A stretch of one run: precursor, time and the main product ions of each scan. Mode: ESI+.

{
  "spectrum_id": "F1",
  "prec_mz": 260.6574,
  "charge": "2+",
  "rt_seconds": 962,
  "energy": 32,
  "peaks": [[260.657, 100], [247.049, 11], [246.053, 13], [243.211, 28], [220.883, 13], [219.875, 19], [157.538, 14], [148.532, 20], [129.524, 17], [104.107, 16]]
}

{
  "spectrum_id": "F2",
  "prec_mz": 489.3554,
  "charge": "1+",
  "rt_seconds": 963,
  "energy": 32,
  "peaks": [[489.356, 100], [471.344, 2], [387.202, 1], [369.241, 1], [353.268, 2], [350.258, 2], [205.040, 1], [158.965, 2], [112.028, 2], [64.978, 1]]
}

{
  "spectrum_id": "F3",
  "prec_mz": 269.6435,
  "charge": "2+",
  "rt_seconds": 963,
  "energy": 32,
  "peaks": [[314.031, 34], [216.891, 43], [210.936, 37], [200.896, 100], [135.023, 48], [108.960, 31], [83.086, 30], [80.948, 45], [71.086, 39], [57.071, 39]]
}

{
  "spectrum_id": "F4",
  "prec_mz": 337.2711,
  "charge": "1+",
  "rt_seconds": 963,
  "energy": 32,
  "peaks": [[290.961, 19], [263.257, 22], [227.037, 35], [218.867, 31], [202.872, 28], [191.000, 32], [187.007, 39], [172.991, 31], [99.063, 100], [81.052, 26]]
}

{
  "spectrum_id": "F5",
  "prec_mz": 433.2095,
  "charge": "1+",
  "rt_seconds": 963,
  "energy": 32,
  "peaks": [[387.205, 23], [313.274, 13], [247.048, 8], [233.034, 11], [209.083, 11], [194.980, 100], [166.985, 32], [150.990, 31], [148.974, 12], [134.959, 12]]
}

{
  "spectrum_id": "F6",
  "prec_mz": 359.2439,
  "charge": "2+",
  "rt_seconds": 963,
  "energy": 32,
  "peaks": [[405.215, 49], [241.022, 100], [240.129, 79], [208.996, 33], [109.101, 24], [95.086, 44], [85.101, 32], [81.070, 24], [71.086, 46], [57.070, 58]]
}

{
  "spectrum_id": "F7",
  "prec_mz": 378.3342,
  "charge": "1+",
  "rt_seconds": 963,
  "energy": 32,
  "peaks": [[349.915, 79], [332.183, 100], [314.169, 38], [302.780, 34]]
}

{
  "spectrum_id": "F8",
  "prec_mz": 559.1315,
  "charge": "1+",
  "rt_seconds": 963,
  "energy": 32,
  "peaks": [[559.129, 100], [527.326, 3], [521.867, 3], [337.234, 5], [313.274, 3], [104.107, 8], [97.872, 2], [80.948, 4], [57.931, 2], [57.070, 3]]
}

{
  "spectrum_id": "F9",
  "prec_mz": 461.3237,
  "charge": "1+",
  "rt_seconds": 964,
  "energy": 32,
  "peaks": [[461.327, 100], [405.213, 16], [293.207, 13], [265.178, 14], [245.152, 39], [239.162, 23], [237.145, 6], [211.130, 7], [190.984, 6], [166.984, 8]]
}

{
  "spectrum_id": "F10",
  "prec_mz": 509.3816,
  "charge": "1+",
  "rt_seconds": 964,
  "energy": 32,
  "peaks": [[509.385, 100], [339.250, 16], [302.793, 1], [271.012, 2], [255.153, 1], [193.122, 2], [184.075, 3], [104.107, 2], [82.945, 2], [80.948, 2]]
}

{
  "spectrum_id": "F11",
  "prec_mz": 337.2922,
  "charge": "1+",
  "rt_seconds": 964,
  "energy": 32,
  "peaks": [[308.977, 16], [290.965, 21], [263.257, 23], [227.039, 14], [220.884, 22], [218.867, 33], [202.873, 25], [191.000, 15], [99.063, 100], [81.052, 19]]
}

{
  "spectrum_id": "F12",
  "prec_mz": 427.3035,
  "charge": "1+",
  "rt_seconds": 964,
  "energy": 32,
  "peaks": [[427.304, 100], [301.140, 1], [265.254, 1], [188.943, 2], [127.040, 1], [95.086, 1]]
}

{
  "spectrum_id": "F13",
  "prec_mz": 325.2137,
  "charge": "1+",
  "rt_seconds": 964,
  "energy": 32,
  "peaks": [[325.214, 43], [314.963, 55], [308.970, 58], [296.951, 89], [290.963, 58], [278.942, 32], [220.884, 98], [218.868, 65], [202.873, 100], [80.948, 27]]
}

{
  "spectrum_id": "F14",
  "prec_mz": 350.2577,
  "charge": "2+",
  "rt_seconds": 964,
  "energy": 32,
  "peaks": [[350.262, 72], [322.956, 15], [313.206, 10], [304.944, 22], [231.646, 15], [231.143, 71], [223.049, 21], [202.872, 14], [131.002, 15], [112.028, 100]]
}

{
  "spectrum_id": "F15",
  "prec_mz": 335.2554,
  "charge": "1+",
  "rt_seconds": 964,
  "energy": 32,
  "peaks": [[335.256, 100], [279.090, 3], [225.042, 6], [223.028, 2], [203.023, 2], [197.011, 2], [189.005, 5], [185.011, 3], [174.990, 4], [170.996, 3]]
}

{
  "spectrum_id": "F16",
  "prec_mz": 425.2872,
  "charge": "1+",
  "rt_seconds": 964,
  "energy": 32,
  "peaks": [[425.292, 100], [365.193, 3], [281.136, 1], [186.985, 1], [186.947, 16], [185.948, 2], [168.982, 1], [166.985, 1]]
}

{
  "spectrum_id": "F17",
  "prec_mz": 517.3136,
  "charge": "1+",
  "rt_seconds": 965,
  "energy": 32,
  "peaks": [[517.307, 100], [499.376, 4], [459.248, 2], [104.107, 3], [82.945, 1]]
}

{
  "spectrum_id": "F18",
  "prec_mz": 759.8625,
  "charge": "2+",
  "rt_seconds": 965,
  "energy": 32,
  "peaks": [[920.837, 11], [757.867, 20], [600.895, 13], [599.891, 37], [598.891, 100], [584.901, 8], [453.926, 12], [439.916, 31], [435.922, 10], [405.874, 11]]
}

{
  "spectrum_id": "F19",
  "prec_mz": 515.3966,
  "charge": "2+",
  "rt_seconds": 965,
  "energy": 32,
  "peaks": [[497.363, 100], [302.809, 55], [81.070, 32], [80.949, 64], [72.201, 39]]
}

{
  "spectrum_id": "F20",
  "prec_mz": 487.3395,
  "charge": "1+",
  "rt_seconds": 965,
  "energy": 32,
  "peaks": [[487.345, 100], [469.320, 2], [444.256, 1], [441.261, 2], [341.312, 2], [313.204, 7], [295.199, 3], [221.035, 2], [203.024, 2], [146.982, 6]]
}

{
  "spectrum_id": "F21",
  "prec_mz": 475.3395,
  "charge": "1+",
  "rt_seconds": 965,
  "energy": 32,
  "peaks": [[439.355, 6], [397.998, 5], [163.113, 21], [149.060, 51], [107.049, 100]]
}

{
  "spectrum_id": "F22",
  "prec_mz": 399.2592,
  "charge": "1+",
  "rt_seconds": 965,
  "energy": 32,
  "peaks": [[161.030, 100], [133.036, 13], [108.964, 7], [80.948, 11], [57.070, 11]]
}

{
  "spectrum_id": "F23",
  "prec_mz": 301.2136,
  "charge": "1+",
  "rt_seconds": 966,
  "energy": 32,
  "peaks": [[256.000, 49], [240.229, 56], [240.099, 100], [218.868, 56], [200.890, 52], [184.074, 68], [141.092, 50], [104.107, 50], [86.096, 51], [81.070, 66]]
}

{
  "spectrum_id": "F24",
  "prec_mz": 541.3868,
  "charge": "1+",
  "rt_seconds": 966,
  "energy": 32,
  "peaks": [[541.388, 100], [463.240, 2], [425.287, 3], [337.166, 2], [318.220, 4], [184.072, 2], [107.093, 1], [104.108, 4], [80.948, 3]]
}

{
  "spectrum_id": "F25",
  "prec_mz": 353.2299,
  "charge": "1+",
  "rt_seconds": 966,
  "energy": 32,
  "peaks": [[262.208, 100], [211.188, 95]]
}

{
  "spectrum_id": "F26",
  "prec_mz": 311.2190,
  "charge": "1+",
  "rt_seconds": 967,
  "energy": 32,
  "peaks": [[311.222, 37], [309.136, 18], [203.021, 47], [199.027, 40], [189.006, 100], [185.012, 66], [174.990, 55], [170.995, 42], [143.000, 26], [131.000, 39]]
}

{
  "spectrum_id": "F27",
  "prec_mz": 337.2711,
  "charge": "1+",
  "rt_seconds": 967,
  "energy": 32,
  "peaks": [[337.273, 100], [308.980, 5], [295.211, 2], [290.963, 6], [272.953, 2], [220.883, 6], [219.875, 3], [218.867, 10], [202.874, 7], [201.866, 2]]
}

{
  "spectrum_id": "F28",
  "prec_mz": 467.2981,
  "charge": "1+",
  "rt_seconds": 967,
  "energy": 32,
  "peaks": [[467.299, 100], [453.299, 1], [389.344, 2], [307.134, 1], [201.026, 1], [80.948, 1], [51.925, 2], [51.919, 3]]
}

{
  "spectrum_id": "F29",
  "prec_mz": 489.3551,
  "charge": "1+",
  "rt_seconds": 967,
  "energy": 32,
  "peaks": [[489.358, 100], [471.352, 2], [369.213, 4], [343.312, 2], [184.077, 1], [148.987, 2], [146.982, 4], [100.963, 1], [85.064, 1], [80.948, 2]]
}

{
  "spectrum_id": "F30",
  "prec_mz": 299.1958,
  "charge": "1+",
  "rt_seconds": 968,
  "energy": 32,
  "peaks": [[299.196, 100], [285.028, 1], [216.891, 1], [200.896, 1], [95.086, 1], [83.086, 1]]
}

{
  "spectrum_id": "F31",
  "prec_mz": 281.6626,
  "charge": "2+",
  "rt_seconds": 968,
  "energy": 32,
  "peaks": [[341.237, 66], [323.225, 43], [281.662, 51], [250.178, 100], [240.100, 79], [184.074, 76], [157.538, 45], [148.532, 58], [129.524, 42], [86.096, 28]]
}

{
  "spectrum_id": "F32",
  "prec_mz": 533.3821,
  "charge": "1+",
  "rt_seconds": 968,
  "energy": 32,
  "peaks": [[533.387, 100], [515.379, 2], [339.254, 6], [337.235, 13], [297.215, 2], [281.106, 2], [253.141, 2], [104.108, 3], [80.949, 4]]
}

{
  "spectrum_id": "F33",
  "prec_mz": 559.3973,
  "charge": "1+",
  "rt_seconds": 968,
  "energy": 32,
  "peaks": [[559.401, 100], [541.394, 3], [500.286, 3], [363.240, 1], [337.233, 2], [146.982, 1], [139.839, 1], [105.111, 1], [104.107, 6], [80.948, 2]]
}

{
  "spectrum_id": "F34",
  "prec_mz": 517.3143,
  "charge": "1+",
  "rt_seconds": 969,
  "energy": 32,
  "peaks": [[517.315, 100], [499.380, 7], [485.233, 1], [458.268, 6], [457.262, 2], [351.257, 2], [105.110, 2], [104.107, 6], [86.095, 2]]
}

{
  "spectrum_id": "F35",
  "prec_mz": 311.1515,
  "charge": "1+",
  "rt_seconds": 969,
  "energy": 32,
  "peaks": [[309.140, 32], [203.021, 40], [199.027, 42], [189.006, 100], [185.012, 64], [174.990, 62], [170.995, 49], [167.037, 24], [143.000, 27], [131.000, 40]]
}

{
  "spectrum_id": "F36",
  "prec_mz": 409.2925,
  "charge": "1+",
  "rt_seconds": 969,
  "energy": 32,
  "peaks": [[409.297, 100], [397.231, 7], [395.265, 9], [365.259, 3], [350.768, 3], [313.281, 6], [302.780, 4], [125.019, 4], [95.087, 3], [71.086, 3]]
}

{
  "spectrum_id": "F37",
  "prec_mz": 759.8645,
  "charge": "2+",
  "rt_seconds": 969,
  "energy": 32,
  "peaks": [[920.840, 10], [757.865, 20], [600.893, 8], [599.893, 32], [598.891, 100], [596.895, 15], [453.929, 10], [439.916, 27], [435.921, 11], [405.876, 12]]
}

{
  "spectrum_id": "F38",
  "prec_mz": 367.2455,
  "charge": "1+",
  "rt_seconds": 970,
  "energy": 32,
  "peaks": [[367.249, 100], [350.761, 14], [338.930, 7], [335.168, 6], [146.975, 13], [139.059, 14], [138.056, 13], [95.086, 7], [69.070, 7], [57.071, 6]]
}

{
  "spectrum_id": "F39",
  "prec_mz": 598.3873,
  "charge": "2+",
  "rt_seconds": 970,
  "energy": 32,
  "peaks": [[598.390, 56], [580.376, 12], [453.929, 5], [439.914, 4], [435.922, 5], [405.875, 5], [184.074, 100], [125.000, 7], [104.107, 80], [86.096, 11]]
}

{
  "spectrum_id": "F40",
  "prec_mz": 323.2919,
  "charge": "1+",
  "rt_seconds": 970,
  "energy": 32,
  "peaks": [[308.936, 70], [224.880, 21], [220.885, 16], [218.871, 22], [208.884, 100], [206.868, 20], [191.880, 15], [190.871, 39], [84.938, 17], [72.937, 34]]
}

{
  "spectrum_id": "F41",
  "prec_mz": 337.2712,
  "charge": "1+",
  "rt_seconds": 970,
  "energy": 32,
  "peaks": [[319.283, 18], [263.254, 22], [218.869, 8], [202.873, 8], [99.063, 100], [81.052, 18], [81.033, 8], [63.042, 14]]
}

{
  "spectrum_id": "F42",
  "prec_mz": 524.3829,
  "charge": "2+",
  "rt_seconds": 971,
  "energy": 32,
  "peaks": [[479.253, 36], [405.215, 52], [387.204, 28], [359.245, 39], [313.274, 96], [239.237, 42], [184.074, 100], [104.107, 28], [95.086, 38], [85.101, 25]]
}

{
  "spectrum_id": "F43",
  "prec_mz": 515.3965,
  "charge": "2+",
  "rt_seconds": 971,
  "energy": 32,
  "peaks": [[387.242, 8], [350.759, 29], [350.258, 100], [313.204, 6], [295.194, 11], [231.645, 3], [231.143, 21], [223.049, 7], [131.002, 8], [112.028, 11]]
}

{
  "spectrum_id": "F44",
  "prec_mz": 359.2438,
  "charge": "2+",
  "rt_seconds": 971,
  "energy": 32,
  "peaks": [[461.243, 38], [405.214, 100], [387.205, 38], [313.273, 47], [241.022, 48], [95.086, 60], [85.101, 39], [81.070, 35], [71.086, 58], [57.070, 71]]
}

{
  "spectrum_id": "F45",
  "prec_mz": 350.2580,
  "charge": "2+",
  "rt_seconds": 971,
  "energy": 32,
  "peaks": [[387.242, 17], [350.258, 100], [313.204, 17], [295.194, 27], [231.143, 46], [223.049, 16], [131.002, 25], [112.028, 30], [71.086, 9], [57.070, 12]]
}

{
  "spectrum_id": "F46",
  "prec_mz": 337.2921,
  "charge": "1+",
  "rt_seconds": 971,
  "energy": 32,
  "peaks": [[337.292, 100], [319.284, 1], [263.255, 1], [218.870, 1], [202.874, 1], [99.063, 8], [81.052, 2], [81.033, 1], [63.042, 1]]
}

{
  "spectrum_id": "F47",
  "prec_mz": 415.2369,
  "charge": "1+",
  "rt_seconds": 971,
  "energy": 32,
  "peaks": [[369.231, 18], [331.215, 13], [327.224, 8], [313.205, 100], [295.194, 49], [131.002, 3], [112.990, 3]]
}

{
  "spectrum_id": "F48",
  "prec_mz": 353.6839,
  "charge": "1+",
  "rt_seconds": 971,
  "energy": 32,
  "peaks": [[302.772, 100], [167.219, 76], [134.099, 64]]
}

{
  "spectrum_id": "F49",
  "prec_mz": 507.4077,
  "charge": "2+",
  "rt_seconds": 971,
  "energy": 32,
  "peaks": [[372.267, 9], [371.264, 48], [342.770, 28], [342.269, 75], [223.154, 23], [207.071, 15], [184.074, 21], [125.000, 10], [104.107, 100], [86.096, 12]]
}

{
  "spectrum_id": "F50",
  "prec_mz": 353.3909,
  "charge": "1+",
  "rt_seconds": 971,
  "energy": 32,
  "peaks": [[275.231, 100], [106.015, 84], [90.043, 78], [55.899, 81]]
}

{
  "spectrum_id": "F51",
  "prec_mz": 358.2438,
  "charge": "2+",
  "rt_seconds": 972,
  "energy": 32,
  "peaks": [[403.215, 100], [402.217, 35], [329.178, 33], [313.274, 31], [311.167, 32], [164.984, 43], [95.086, 39], [85.101, 27], [71.086, 43], [57.070, 45]]
}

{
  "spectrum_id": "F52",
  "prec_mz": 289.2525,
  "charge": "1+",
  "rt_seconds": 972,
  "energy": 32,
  "peaks": [[271.240, 100], [257.247, 64], [149.133, 45], [135.117, 61], [121.101, 92], [107.086, 78], [106.086, 46], [95.086, 68], [93.070, 79], [81.070, 61]]
}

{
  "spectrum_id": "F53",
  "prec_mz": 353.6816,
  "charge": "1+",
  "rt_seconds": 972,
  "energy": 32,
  "peaks": [[216.311, 100], [54.216, 63]]
}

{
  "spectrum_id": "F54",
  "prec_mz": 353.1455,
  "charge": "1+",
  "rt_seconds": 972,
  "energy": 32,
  "peaks": [[335.685, 95], [188.539, 100], [69.713, 78], [54.118, 90]]
}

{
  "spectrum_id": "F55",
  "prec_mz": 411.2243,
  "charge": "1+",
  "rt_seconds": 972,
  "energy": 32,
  "peaks": [[355.196, 3], [353.268, 2], [337.184, 6], [335.169, 2], [80.948, 100]]
}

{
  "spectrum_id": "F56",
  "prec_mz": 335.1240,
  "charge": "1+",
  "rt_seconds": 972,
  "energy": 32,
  "peaks": [[335.126, 100], [333.147, 1], [316.279, 1], [303.222, 1], [303.142, 2], [302.802, 1], [288.968, 1], [216.873, 1], [91.055, 2], [57.070, 1]]
}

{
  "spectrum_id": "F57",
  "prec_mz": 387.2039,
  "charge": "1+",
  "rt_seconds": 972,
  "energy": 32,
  "peaks": [[331.176, 44], [233.032, 44], [209.083, 98], [203.021, 47], [189.006, 100], [187.027, 50], [181.052, 60], [174.990, 57], [173.011, 80], [131.000, 55]]
}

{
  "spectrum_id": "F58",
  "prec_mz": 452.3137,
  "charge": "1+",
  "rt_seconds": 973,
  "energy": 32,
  "peaks": [[452.310, 100], [420.189, 4], [379.159, 3], [344.335, 3], [298.312, 3], [280.300, 7], [182.952, 4], [181.953, 13], [80.949, 4]]
}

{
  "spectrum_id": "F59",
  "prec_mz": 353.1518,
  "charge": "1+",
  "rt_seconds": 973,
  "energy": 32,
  "peaks": [[96.268, 100]]
}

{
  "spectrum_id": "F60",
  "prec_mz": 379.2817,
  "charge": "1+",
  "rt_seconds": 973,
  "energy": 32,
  "peaks": [[379.282, 100], [94.814, 1]]
}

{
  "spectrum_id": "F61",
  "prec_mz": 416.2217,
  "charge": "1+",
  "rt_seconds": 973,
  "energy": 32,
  "peaks": [[416.220, 29], [384.192, 20], [370.236, 18], [332.215, 19], [314.207, 100], [296.200, 48], [90.948, 22], [72.937, 21], [71.930, 17], [55.935, 21]]
}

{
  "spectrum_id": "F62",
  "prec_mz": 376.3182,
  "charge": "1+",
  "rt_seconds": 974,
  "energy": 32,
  "peaks": [[376.321, 56], [330.174, 2], [202.875, 2], [114.066, 100]]
}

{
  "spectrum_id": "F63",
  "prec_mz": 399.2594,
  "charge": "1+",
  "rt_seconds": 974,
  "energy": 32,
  "peaks": [[356.191, 29], [353.188, 30], [328.193, 19], [326.178, 10], [161.030, 100], [133.034, 10], [80.947, 11]]
}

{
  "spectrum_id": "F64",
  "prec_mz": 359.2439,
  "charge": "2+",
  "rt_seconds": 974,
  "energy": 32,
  "peaks": [[357.156, 73], [218.483, 100], [184.074, 87], [104.106, 69], [95.085, 66], [75.645, 58], [50.707, 65]]
}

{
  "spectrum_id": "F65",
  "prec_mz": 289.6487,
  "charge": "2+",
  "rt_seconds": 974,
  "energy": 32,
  "peaks": [[330.041, 32], [312.029, 53], [289.648, 30], [256.003, 100], [240.100, 25], [149.549, 30], [106.086, 28], [104.107, 26], [71.086, 33], [57.070, 39]]
}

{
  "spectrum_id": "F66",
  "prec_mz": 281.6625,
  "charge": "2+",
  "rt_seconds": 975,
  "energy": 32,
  "peaks": [[281.662, 75], [272.657, 22], [184.073, 34], [164.545, 17], [157.538, 69], [148.532, 100], [129.525, 29], [120.519, 12], [112.991, 18], [104.107, 23]]
}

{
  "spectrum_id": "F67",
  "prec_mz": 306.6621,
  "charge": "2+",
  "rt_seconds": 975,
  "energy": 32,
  "peaks": [[315.028, 55], [314.030, 92], [259.002, 50], [256.018, 74], [240.100, 100], [104.107, 44], [95.086, 52], [85.101, 42], [71.086, 60], [57.070, 69]]
}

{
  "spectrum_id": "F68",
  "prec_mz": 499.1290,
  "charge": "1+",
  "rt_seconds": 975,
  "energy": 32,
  "peaks": [[499.129, 100], [184.072, 4], [105.111, 2], [104.107, 6], [86.097, 2]]
}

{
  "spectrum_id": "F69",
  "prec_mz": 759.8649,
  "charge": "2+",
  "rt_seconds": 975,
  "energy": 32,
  "peaks": [[920.851, 11], [757.867, 21], [599.894, 32], [598.891, 100], [597.896, 9], [596.896, 16], [453.929, 12], [439.917, 28], [435.922, 9], [405.874, 13]]
}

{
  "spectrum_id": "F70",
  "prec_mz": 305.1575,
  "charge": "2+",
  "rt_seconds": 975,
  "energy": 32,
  "peaks": [[330.040, 43], [312.030, 62], [305.158, 51], [289.648, 76], [256.003, 100], [240.100, 37], [149.549, 32], [104.107, 31], [71.086, 34], [57.070, 38]]
}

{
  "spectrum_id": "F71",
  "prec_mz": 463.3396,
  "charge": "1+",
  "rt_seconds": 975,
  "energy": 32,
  "peaks": [[463.334, 100], [446.787, 7], [437.772, 10], [281.186, 5], [240.102, 6], [239.161, 8], [183.098, 9], [104.107, 6], [95.086, 6], [86.097, 9]]
}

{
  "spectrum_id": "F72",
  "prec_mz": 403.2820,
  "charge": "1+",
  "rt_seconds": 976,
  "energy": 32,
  "peaks": [[403.279, 75], [385.311, 29], [375.224, 25], [357.206, 100], [339.201, 60], [302.809, 21], [282.168, 30], [185.081, 24], [129.019, 23], [104.107, 20]]
}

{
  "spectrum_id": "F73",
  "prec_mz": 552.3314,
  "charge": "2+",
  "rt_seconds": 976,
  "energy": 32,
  "peaks": [[581.288, 14], [580.290, 35], [552.331, 13], [524.366, 29], [507.364, 16], [506.361, 44], [282.005, 21], [184.074, 88], [104.107, 100], [86.096, 27]]
}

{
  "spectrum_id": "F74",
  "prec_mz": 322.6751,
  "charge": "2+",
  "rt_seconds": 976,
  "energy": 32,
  "peaks": [[332.040, 19], [315.031, 19], [314.030, 100], [290.649, 18], [256.025, 50], [240.100, 51], [95.085, 21], [85.101, 15], [71.086, 23], [57.070, 25]]
}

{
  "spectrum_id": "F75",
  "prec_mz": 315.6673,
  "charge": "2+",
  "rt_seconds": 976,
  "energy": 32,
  "peaks": [[274.986, 34], [260.000, 30], [259.003, 51], [258.021, 100], [256.954, 39], [255.955, 53], [106.086, 100], [104.107, 87], [88.076, 47], [86.097, 39]]
}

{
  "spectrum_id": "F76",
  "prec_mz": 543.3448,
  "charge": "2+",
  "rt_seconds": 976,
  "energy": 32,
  "peaks": [[982.586, 4], [543.346, 46], [514.305, 4], [513.809, 8], [506.367, 11], [341.308, 4], [184.074, 5], [180.958, 3], [104.107, 100], [86.096, 11]]
}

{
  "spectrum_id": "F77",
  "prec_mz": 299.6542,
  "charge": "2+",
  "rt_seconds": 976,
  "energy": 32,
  "peaks": [[283.658, 67], [216.890, 44], [213.904, 40], [211.133, 100], [200.897, 31], [141.091, 79], [103.075, 44], [85.101, 34], [71.085, 48], [57.070, 48]]
}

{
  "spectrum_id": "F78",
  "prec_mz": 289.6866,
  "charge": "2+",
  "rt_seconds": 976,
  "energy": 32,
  "peaks": [[330.041, 27], [312.030, 68], [256.004, 100], [252.958, 26], [240.099, 31], [237.994, 42], [106.086, 36], [104.107, 25], [71.086, 40], [57.070, 47]]
}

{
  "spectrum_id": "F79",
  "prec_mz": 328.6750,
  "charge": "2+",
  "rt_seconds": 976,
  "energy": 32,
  "peaks": [[506.360, 43], [315.162, 73], [314.030, 45], [297.151, 26], [295.135, 27], [240.100, 56], [185.533, 25], [184.073, 37], [98.984, 100], [86.097, 32]]
}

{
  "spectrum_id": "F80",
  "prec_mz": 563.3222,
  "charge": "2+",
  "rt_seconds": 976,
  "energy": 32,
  "peaks": [[580.293, 13], [546.354, 14], [524.262, 10], [487.279, 21], [262.082, 17], [203.008, 20], [146.982, 17], [105.110, 9], [104.107, 100], [86.097, 20]]
}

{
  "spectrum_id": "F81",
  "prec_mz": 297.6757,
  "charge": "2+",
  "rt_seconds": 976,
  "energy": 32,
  "peaks": [[282.164, 26], [281.663, 100], [272.657, 19], [186.031, 9], [184.073, 19], [157.538, 44], [148.532, 63], [129.525, 14], [112.991, 9], [104.107, 13]]
}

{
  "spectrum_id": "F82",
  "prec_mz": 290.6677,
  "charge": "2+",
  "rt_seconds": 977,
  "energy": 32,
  "peaks": [[314.031, 81], [313.030, 37], [312.023, 49], [256.010, 100], [240.100, 76], [104.107, 50], [95.086, 51], [81.070, 59], [71.086, 73], [57.070, 56]]
}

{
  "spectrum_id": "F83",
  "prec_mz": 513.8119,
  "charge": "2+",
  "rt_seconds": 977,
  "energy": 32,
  "peaks": [[580.284, 23], [524.372, 19], [507.362, 36], [506.360, 100], [495.342, 14], [240.100, 24], [184.074, 62], [176.969, 16], [104.107, 70], [86.097, 30]]
}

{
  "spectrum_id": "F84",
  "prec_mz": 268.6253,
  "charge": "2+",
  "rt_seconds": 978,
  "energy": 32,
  "peaks": [[253.983, 49], [240.965, 49], [222.952, 80], [200.897, 82], [198.885, 49], [109.101, 49], [108.958, 100], [95.086, 80], [81.070, 59], [57.070, 58]]
}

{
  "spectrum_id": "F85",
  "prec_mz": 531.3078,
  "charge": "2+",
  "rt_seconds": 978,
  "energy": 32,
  "peaks": [[538.240, 20], [524.372, 22], [472.290, 33], [471.297, 52], [365.236, 21], [355.248, 20], [253.141, 50], [184.074, 36], [104.107, 100], [80.947, 28]]
}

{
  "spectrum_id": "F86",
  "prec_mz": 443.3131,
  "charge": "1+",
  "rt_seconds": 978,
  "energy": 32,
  "peaks": [[443.317, 100], [208.033, 1], [95.086, 1], [80.948, 2]]
}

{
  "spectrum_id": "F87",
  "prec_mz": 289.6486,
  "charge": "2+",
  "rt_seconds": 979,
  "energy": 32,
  "peaks": [[271.290, 24], [256.005, 12], [232.108, 29], [107.090, 37], [106.087, 100], [89.079, 14], [88.076, 47], [71.085, 21], [70.065, 14], [57.070, 23]]
}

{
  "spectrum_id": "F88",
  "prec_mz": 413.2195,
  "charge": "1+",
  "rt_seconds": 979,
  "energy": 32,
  "peaks": [[273.063, 41], [259.047, 90], [245.031, 100], [231.015, 57], [195.068, 26], [189.007, 26], [181.052, 29], [166.985, 28], [157.016, 27], [131.000, 28]]
}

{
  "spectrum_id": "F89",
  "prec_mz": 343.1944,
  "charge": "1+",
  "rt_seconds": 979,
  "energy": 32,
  "peaks": [[343.195, 100], [284.266, 1], [283.264, 3], [211.064, 1], [193.053, 1], [165.022, 1], [110.975, 1], [105.001, 1], [71.952, 2], [56.965, 4]]
}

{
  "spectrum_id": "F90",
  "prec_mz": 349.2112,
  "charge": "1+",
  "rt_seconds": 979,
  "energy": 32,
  "peaks": [[349.209, 100], [320.958, 1], [302.945, 1], [272.983, 2], [139.016, 1]]
}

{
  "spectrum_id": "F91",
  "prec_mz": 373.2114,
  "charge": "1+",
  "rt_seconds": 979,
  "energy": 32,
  "peaks": [[341.182, 46], [337.169, 18], [335.167, 49], [324.948, 10], [312.921, 10], [284.268, 42], [283.263, 100], [95.085, 11], [81.069, 9], [80.947, 12]]
}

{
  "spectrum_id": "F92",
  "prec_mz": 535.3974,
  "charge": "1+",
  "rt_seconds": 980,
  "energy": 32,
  "peaks": [[535.398, 42], [339.251, 100], [283.189, 5], [219.137, 4], [104.107, 8]]
}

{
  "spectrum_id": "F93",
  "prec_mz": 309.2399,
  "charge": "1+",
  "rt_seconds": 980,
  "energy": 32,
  "peaks": [[309.236, 100], [277.086, 5], [275.073, 7], [262.891, 3], [218.869, 3], [208.884, 5], [206.868, 3], [190.874, 6], [72.937, 4], [55.911, 2]]
}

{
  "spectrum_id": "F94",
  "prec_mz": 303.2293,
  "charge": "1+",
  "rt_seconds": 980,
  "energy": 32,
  "peaks": [[303.226, 100], [218.890, 3], [216.873, 3], [200.881, 5], [200.177, 2], [81.070, 2]]
}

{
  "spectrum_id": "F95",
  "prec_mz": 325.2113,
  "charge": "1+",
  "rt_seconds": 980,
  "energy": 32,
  "peaks": [[325.210, 100], [314.963, 1], [308.973, 1], [296.954, 2], [290.966, 1], [278.943, 1], [220.885, 2], [218.867, 2], [202.874, 3], [201.864, 1]]
}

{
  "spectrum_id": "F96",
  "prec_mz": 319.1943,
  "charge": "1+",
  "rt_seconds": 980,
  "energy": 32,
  "peaks": [[319.194, 100], [304.941, 4], [220.884, 11], [219.874, 2], [218.868, 8], [203.879, 2], [202.873, 7], [71.952, 2], [67.935, 2], [56.965, 4]]
}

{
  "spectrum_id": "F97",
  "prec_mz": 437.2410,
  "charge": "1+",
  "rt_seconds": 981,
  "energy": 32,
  "peaks": [[419.332, 7], [402.451, 4], [374.805, 3], [337.205, 7], [319.198, 13], [239.162, 7], [199.108, 4], [181.097, 5], [81.070, 5], [80.948, 100]]
}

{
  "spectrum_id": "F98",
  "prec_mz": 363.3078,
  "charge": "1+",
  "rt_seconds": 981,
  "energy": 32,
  "peaks": [[363.305, 100], [334.936, 5], [331.159, 16], [329.149, 6], [321.226, 13], [303.217, 12], [231.031, 5], [216.873, 4], [99.062, 5], [81.070, 5]]
}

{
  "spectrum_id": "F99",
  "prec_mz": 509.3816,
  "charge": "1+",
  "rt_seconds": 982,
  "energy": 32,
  "peaks": [[509.385, 100], [339.339, 1], [339.250, 30], [325.209, 1], [321.241, 2], [231.100, 2], [184.074, 1], [104.107, 6], [86.097, 1], [80.948, 2]]
}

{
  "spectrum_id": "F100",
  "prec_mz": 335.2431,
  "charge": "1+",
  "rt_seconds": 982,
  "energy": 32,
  "peaks": [[333.151, 100], [331.135, 26], [321.227, 20], [303.216, 25], [283.115, 15], [255.072, 6], [243.070, 6], [237.058, 22], [126.984, 7], [72.937, 10]]
}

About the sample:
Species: Homo sapiens
MS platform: Thermo Q Exactive HF-X Orbitrap
Material: NIST SRM 1950 blood plasma
Run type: standard
Run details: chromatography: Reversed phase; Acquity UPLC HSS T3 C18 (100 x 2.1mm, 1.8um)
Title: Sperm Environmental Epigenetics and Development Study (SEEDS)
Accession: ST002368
